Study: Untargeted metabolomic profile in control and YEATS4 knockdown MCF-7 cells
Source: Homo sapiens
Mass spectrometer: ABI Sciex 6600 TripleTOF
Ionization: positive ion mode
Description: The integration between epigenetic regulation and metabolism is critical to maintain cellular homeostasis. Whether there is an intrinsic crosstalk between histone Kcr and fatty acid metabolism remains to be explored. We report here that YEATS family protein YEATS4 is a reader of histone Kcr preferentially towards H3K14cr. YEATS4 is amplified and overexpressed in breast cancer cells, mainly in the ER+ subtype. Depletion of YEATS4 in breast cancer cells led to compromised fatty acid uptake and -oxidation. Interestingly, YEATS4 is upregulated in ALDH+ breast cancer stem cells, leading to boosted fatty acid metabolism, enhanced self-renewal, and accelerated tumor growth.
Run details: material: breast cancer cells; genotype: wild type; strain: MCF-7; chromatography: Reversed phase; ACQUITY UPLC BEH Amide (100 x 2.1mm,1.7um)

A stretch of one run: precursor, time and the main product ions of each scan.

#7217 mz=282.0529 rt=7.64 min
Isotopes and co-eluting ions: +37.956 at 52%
strong (>30%): 86.099 104.108 162.950
medium (5-30%): 60.082 71.075 100.992 118.920 120.066 127.009 184.080

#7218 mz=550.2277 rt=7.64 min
strong (>30%): 104.110 367.155
medium (5-30%): 177.042 184.080
weak (<5%): 287.181 421.090 475.115

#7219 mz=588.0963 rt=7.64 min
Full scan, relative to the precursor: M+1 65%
strong (>30%): 184.082
medium (5-30%): 367.157
weak (<5%): 86.098 104.105 143.903 177.042 192.093 206.065 222.034 405.104

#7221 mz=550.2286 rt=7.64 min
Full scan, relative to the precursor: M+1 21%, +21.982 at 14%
strong (>30%): 104.111 184.080 367.154
medium (5-30%): 177.040 421.096
weak (<5%): 475.112

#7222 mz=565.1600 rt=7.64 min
strong (>30%): 157.068 367.152 436.108 548.120
medium (5-30%): 104.111 184.078 231.053 361.086 421.099 490.128

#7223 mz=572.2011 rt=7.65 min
strong (>30%): 184.082 206.057 389.135
medium (5-30%): 104.111 144.069 268.052 287.181 305.151 360.149 443.077

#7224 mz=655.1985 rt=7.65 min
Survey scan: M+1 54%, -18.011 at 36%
strong (>30%): 206.061 308.020 451.115 526.152 580.152 655.202
medium (5-30%): 47.075 184.074 348.103 376.086

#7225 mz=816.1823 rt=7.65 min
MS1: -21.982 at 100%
strong (>30%): 367.160 469.108
medium (5-30%): 72.082 84.043 104.111 124.005 184.076 185.092 239.760 389.144

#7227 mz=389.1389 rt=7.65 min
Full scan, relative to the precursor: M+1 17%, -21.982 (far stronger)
strong (>30%): 146.988 206.063
medium (5-30%): 86.100 104.111 122.076 128.075 152.056 225.132
weak (<5%): 268.050 273.155

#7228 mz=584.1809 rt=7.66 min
strong (>30%): 211.025 305.036 380.076 455.109 509.123
medium (5-30%): 231.051 235.031 277.054 355.086 434.094

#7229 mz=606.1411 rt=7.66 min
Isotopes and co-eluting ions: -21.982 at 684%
strong (>30%): 477.086 606.139
medium (5-30%): 184.080 305.040 333.030 380.073 455.115 506.115 509.110 584.170

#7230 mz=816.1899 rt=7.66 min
strong (>30%): 367.154 469.102 816.183
medium (5-30%): 70.069 73.090 104.110 184.072 206.071 389.138 606.142

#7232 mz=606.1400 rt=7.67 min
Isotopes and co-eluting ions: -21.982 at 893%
strong (>30%): 606.146
medium (5-30%): 333.035 477.083 506.115
weak (<5%): 184.076 362.051 377.077 420.076 488.108 588.120

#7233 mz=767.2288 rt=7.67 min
strong (>30%): 184.080
weak (<5%): 606.129

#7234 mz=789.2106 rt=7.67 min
strong (>30%): 184.080 206.059 789.209
medium (5-30%): 367.141 606.150 771.390 772.378
weak (<5%): 86.100 104.113 146.986

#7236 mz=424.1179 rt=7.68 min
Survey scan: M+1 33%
strong (>30%): 192.039 214.024 259.050
medium (5-30%): 156.017 232.039 241.037 260.030 277.059 295.072 349.079

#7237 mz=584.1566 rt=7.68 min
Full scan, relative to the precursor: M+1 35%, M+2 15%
strong (>30%): 211.027 231.051 305.036 380.071 455.106 509.120 584.157
medium (5-30%): 235.033 277.059 355.089

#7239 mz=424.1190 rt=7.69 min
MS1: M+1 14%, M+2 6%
strong (>30%): 192.039 214.023 259.048
medium (5-30%): 156.017 174.028 241.035 260.033 277.059 295.067 349.082

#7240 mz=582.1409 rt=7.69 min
strong (>30%): 192.037 214.027 259.052
medium (5-30%): 184.078 241.037 260.040 277.066 349.085 399.163 442.983

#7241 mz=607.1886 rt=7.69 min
strong (>30%): 184.080
weak (<5%): 86.098

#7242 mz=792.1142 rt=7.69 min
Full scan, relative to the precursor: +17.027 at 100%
strong (>30%): 184.078 367.144
medium (5-30%): 70.070 104.114 203.216 206.053 306.159 365.098 368.152 369.164

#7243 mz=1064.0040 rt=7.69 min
strong (>30%): 1064.015
medium (5-30%): 367.152
weak (<5%): 112.978 209.981 447.235 495.076 561.914 605.822 884.265 1046.279

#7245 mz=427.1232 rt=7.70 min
strong (>30%): 244.049
medium (5-30%): 86.098 350.033 368.047 409.111
weak (<5%): 72.082 104.110 184.973 427.122

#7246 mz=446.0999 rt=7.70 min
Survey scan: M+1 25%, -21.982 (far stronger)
strong (>30%): 244.046 279.068 317.057 446.094
medium (5-30%): 260.028 278.083 296.099 350.036 368.041 401.072

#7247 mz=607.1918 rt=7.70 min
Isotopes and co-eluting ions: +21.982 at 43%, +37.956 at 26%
strong (>30%): 184.080
weak (<5%): 86.097

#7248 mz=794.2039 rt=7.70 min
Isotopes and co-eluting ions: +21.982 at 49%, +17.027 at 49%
strong (>30%): 184.080 367.147
medium (5-30%): 104.110 153.876 306.046 368.149 389.139 403.031 696.049 772.539

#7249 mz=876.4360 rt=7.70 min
strong (>30%): 876.439
medium (5-30%): 367.150
weak (<5%): 86.099 184.084 204.089 388.363 491.212 492.484 544.223 859.397

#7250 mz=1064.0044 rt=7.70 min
strong (>30%): 1063.996
medium (5-30%): 876.443
weak (<5%): 179.054 179.866 184.084 367.158 534.704 926.747 999.497 1020.537

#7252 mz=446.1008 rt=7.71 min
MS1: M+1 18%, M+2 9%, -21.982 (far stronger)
strong (>30%): 279.075 317.052
medium (5-30%): 167.047 184.078 221.060 251.076 278.085 296.102 401.075 427.991

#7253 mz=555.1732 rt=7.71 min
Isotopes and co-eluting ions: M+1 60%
strong (>30%): 231.051 297.079 426.127
medium (5-30%): 104.113 119.026 184.076 409.091 537.177 538.141 555.172
